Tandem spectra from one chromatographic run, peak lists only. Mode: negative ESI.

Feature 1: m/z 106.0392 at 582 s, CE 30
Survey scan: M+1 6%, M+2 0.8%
64.0049 [2.5]
64.0175 [11.1]
65.0127 [26.1]
65.9968 [3.8]
79.0283 [1.2]
106.0392 [100.0]

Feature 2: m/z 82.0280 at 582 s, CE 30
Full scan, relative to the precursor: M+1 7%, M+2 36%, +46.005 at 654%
55.9999 [4.9]
56.9676 [2.6]
58.9704 [3.1]
64.0174 [4.0]
65.9967 [12.8]
66.9575 [3.4]
67.9997 [5.3]
82.0280 [100.0]

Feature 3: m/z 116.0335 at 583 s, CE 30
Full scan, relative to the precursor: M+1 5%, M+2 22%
73.0277 [70.6]
74.0227 [7.8]
89.0128 [7.1]
99.0070 [7.0]
99.9240 [100.0]
116.0331 [7.9]

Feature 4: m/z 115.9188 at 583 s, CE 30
73.0277 [68.8]
74.0229 [7.0]
89.0127 [6.1]
99.0069 [8.9]
99.9239 [100.0]
115.9189 [95.4]

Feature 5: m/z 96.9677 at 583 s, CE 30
78.9572 [100.0]
96.9678 [17.2]

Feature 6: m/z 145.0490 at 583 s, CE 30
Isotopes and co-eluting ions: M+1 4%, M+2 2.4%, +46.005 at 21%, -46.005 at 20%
59.0120 [4.2]
69.8997 [4.6]
81.0327 [5.8]
83.0483 [91.9]
99.0795 [23.1]
101.0590 [70.8]
101.9498 [18.0]
102.0329 [20.0]
102.0541 [9.1]
115.9186 [7.7]
118.0392 [55.7]
119.0236 [4.6]
127.0376 [4.5]
128.0328 [7.0]
145.0483 [100.0]

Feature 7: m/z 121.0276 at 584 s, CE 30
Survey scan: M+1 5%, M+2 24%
65.9967 [0.9]
66.0329 [1.0]
67.0282 [1.4]
79.0283 [1.7]
93.0329 [0.8]
94.0280 [16.2]
108.0197 [1.4]
121.0277 [100.0]

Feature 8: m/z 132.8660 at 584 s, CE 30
65.0127 [5.1]
65.9967 [2.3]
69.0909 [2.4]
91.0282 [3.8]
92.0236 [7.5]
106.0395 [4.0]
107.0237 [3.8]
107.0344 [23.6]
115.0017 [2.7]
115.9188 [6.7]
132.8660 [100.0]

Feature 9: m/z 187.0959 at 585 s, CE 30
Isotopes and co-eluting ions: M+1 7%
59.0120 [7.7]
61.9866 [16.9]
97.0638 [5.2]
99.9240 [14.5]
99.9472 [6.4]
115.9186 [7.7]
116.9265 [6.3]
125.0953 [100.0]
126.0988 [6.4]
133.0385 [6.0]
141.8663 [68.5]
143.1061 [6.2]
159.8770 [39.8]
160.0495 [9.0]
169.0854 [5.6]
187.0958 [84.2]

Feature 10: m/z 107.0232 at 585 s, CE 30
64.0050 [12.6]
65.0128 [100.0]
65.9968 [27.7]
66.0161 [4.0]
90.0077 [4.3]
107.0236 [17.8]

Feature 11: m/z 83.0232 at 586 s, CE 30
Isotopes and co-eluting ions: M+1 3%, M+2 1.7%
82.9524 [3.3]
83.0232 [100.0]

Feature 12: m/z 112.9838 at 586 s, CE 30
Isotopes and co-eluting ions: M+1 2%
68.9939 [100.0]
69.0326 [8.7]
71.0232 [9.4]
72.0071 [9.1]
85.0275 [10.8]
112.9835 [8.2]

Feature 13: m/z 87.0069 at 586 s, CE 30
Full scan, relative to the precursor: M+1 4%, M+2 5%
52.5537 [2.0]
59.0120 [3.5]
61.7877 [1.8]
68.8612 [11.8]
87.0069 [100.0]

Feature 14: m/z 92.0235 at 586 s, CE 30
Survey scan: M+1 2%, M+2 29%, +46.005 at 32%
50.0019 [9.3]
65.0128 [100.0]
65.9967 [39.9]
92.0235 [52.6]

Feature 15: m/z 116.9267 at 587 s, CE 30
73.0277 [11.8]
74.0229 [0.8]
99.0068 [1.0]
99.9239 [14.0]
100.9241 [1.5]
116.9267 [100.0]

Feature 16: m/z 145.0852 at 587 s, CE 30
83.0483 [40.3]
99.0797 [100.0]
100.0829 [14.1]
101.0590 [53.1]
101.9499 [11.6]
102.0331 [17.2]
102.0540 [12.7]
115.9185 [9.1]
118.0391 [32.3]
145.0852 [81.7]

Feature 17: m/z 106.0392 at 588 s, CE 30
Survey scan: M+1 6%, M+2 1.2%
64.0049 [2.0]
64.0175 [10.5]
65.0127 [24.0]
65.9968 [3.7]
106.0392 [100.0]

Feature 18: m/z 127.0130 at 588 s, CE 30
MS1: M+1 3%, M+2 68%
58.0278 [8.0]
82.0279 [43.4]
83.0482 [7.8]
84.0436 [28.4]
85.0388 [34.5]
86.0231 [7.7]
127.0130 [100.0]

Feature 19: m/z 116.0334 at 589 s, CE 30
73.0277 [71.8]
74.0228 [6.2]
89.0126 [7.1]
90.0078 [5.9]
98.0228 [4.1]
99.0072 [7.8]
99.9239 [100.0]
116.0331 [9.6]

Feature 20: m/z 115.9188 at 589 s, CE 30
73.0277 [77.5]
74.0229 [8.0]
89.0126 [6.0]
90.0079 [4.5]
98.0228 [4.0]
99.0071 [6.4]
99.9239 [100.0]
115.9189 [95.0]

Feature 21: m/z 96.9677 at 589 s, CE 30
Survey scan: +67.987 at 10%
78.9572 [100.0]
96.9678 [18.7]

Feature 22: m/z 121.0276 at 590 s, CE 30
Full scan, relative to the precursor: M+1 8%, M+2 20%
66.0331 [0.9]
67.0283 [1.2]
79.0283 [1.3]
94.0280 [16.6]
95.0232 [1.1]
108.0199 [1.3]
121.0277 [100.0]

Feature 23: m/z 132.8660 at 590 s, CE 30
65.0127 [7.6]
65.9966 [2.6]
91.0282 [4.7]
92.0122 [2.5]
92.0237 [9.7]
106.0393 [4.0]
107.0237 [5.2]
107.0344 [30.5]
115.0019 [3.6]
115.9187 [7.8]
132.8660 [100.0]

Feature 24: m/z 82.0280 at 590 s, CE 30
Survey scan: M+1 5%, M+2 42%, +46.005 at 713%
55.9997 [4.2]
65.9968 [5.9]
67.9998 [5.9]
82.0280 [100.0]

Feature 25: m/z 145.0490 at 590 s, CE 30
65.0126 [4.3]
71.0484 [4.3]
81.0326 [6.3]
83.0484 [92.3]
84.0518 [4.4]
99.0797 [100.0]
101.0591 [89.5]
101.9500 [15.6]
102.0330 [31.1]
102.0540 [18.2]
115.9186 [18.2]
118.0393 [77.2]
119.0430 [4.8]
128.0325 [4.2]
145.0489 [78.4]

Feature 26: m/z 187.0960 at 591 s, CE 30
59.0121 [6.8]
61.9866 [13.6]
99.9240 [19.2]
99.9473 [6.1]
107.0482 [9.9]
115.9189 [10.8]
116.9265 [6.1]
125.0953 [100.0]
126.0987 [4.8]
141.8663 [65.0]
143.1061 [6.0]
159.8770 [36.5]
160.0499 [5.8]
169.0850 [6.1]
187.0959 [74.7]

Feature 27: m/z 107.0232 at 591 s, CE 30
64.0049 [12.0]
65.0127 [100.0]
65.9968 [24.9]
66.0159 [4.3]
90.0077 [4.6]
107.0236 [19.2]

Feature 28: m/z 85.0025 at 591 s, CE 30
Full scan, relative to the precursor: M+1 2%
57.9917 [3.5]
85.0025 [100.0]

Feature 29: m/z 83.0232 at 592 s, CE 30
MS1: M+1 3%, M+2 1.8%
67.9997 [0.8]
83.0232 [100.0]

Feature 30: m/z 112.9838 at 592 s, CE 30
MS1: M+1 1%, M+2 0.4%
68.9939 [100.0]
69.0326 [8.8]
71.0233 [6.5]
85.0277 [11.0]

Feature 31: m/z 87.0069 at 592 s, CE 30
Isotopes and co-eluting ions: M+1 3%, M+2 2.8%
56.2377 [1.6]
59.0121 [3.2]
68.8582 [6.2]
68.8620 [4.8]
81.8319 [1.9]
87.0069 [100.0]

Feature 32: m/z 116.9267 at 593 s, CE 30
73.0277 [12.8]
74.0228 [1.0]
90.0079 [0.7]
99.0067 [1.4]
99.9239 [15.4]
100.9239 [1.3]
116.9267 [100.0]

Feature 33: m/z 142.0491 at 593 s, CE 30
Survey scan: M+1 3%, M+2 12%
71.0966 [3.5]
78.9169 [4.1]
86.9093 [3.5]
99.0434 [6.9]
114.0542 [5.1]
115.0283 [7.0]
116.0235 [8.8]
118.8955 [4.0]
142.0490 [100.0]

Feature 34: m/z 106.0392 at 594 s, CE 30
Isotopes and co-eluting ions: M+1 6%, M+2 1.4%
64.0049 [2.2]
64.0175 [12.3]
65.0127 [25.5]
65.9966 [4.4]
106.0392 [100.0]

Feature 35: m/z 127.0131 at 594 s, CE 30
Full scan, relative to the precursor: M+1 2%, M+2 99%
50.9334 [7.6]
51.9402 [8.8]
71.0270 [6.3]
71.0723 [7.4]
82.0280 [66.2]
84.0435 [11.7]
85.0389 [43.0]
127.0130 [100.0]

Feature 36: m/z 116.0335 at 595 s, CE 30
73.0277 [64.3]
74.0230 [5.9]
89.0125 [4.7]
90.0079 [5.5]
99.0070 [6.5]
99.9240 [100.0]
116.0335 [9.2]

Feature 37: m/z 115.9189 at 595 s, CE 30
59.0119 [4.1]
73.0277 [67.6]
74.0229 [7.5]
89.0129 [6.3]
98.0230 [4.2]
99.0068 [6.4]
99.9239 [100.0]
115.9189 [98.3]

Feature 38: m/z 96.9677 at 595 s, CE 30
78.9572 [100.0]
96.9678 [18.8]

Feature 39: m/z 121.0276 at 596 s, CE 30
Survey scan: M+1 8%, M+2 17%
61.9865 [1.2]
65.9966 [0.9]
67.0282 [1.3]
79.0284 [1.0]
93.0325 [1.0]
94.0280 [16.1]
108.0197 [1.5]
121.0277 [100.0]

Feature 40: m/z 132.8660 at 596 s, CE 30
65.0128 [7.0]
65.9967 [2.5]
71.0119 [1.1]
91.0283 [4.0]
92.0122 [2.1]
92.0236 [7.9]
106.0390 [3.1]
107.0236 [5.0]
107.0344 [25.1]
115.0018 [4.2]
115.9189 [7.4]
132.8660 [100.0]

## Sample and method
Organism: Homo sapiens
Study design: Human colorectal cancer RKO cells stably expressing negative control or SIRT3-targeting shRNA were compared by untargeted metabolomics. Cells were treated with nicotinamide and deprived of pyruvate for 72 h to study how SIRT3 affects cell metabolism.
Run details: strain: RKO; method: negative mode, HSS T3 reversed phase; time: 72 h pyruvate deprivation; material: colorectal cancer cells; genotype: wild type (negative control shRNA); treatment: nicotinamide 10 mM for 6 h, then pyruvate deprivation
Dataset: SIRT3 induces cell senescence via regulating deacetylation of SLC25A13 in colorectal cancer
